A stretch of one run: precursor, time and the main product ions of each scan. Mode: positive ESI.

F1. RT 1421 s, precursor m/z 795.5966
moz=795.596 y=100,
moz=226.952 y=4,
moz=90.977 y=2

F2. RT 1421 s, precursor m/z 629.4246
moz=629.424 y=100,
moz=227.200 y=1

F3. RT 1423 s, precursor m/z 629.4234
moz=629.424 y=100,
moz=227.200 y=2

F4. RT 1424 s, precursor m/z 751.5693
moz=751.570 y=100,
moz=749.512 y=21,
moz=265.962 y=5

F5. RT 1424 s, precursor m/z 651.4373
moz=651.437 y=100

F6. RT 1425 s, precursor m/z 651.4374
moz=651.437 y=100,
moz=227.201 y=2,
moz=309.280 y=1,
moz=226.952 y=1

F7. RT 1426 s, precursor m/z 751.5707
moz=751.569 y=100,
moz=749.511 y=9,
moz=304.973 y=4,
moz=265.963 y=3

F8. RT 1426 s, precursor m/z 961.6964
moz=961.695 y=100,
moz=226.951 y=5,
moz=90.977 y=5

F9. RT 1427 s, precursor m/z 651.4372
moz=651.437 y=100,
moz=226.952 y=3,
moz=90.977 y=2,
moz=242.925 y=2,
moz=227.201 y=2

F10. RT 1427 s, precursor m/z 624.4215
moz=624.421 y=100,
moz=226.952 y=5

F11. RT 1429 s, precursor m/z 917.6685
moz=917.668 y=100,
moz=265.963 y=9,
moz=129.988 y=8,
moz=401.938 y=6,
moz=226.951 y=6,
moz=90.977 y=4

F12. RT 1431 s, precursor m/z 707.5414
moz=707.543 y=100,
moz=673.450 y=17,
moz=673.949 y=12,
moz=226.951 y=9,
moz=265.963 y=9,
moz=674.451 y=7,
moz=90.977 y=5

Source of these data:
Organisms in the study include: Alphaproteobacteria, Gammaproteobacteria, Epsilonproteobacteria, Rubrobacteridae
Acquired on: maXis
Material: bacterial cells
Extract: acetone extract of biomass
Method: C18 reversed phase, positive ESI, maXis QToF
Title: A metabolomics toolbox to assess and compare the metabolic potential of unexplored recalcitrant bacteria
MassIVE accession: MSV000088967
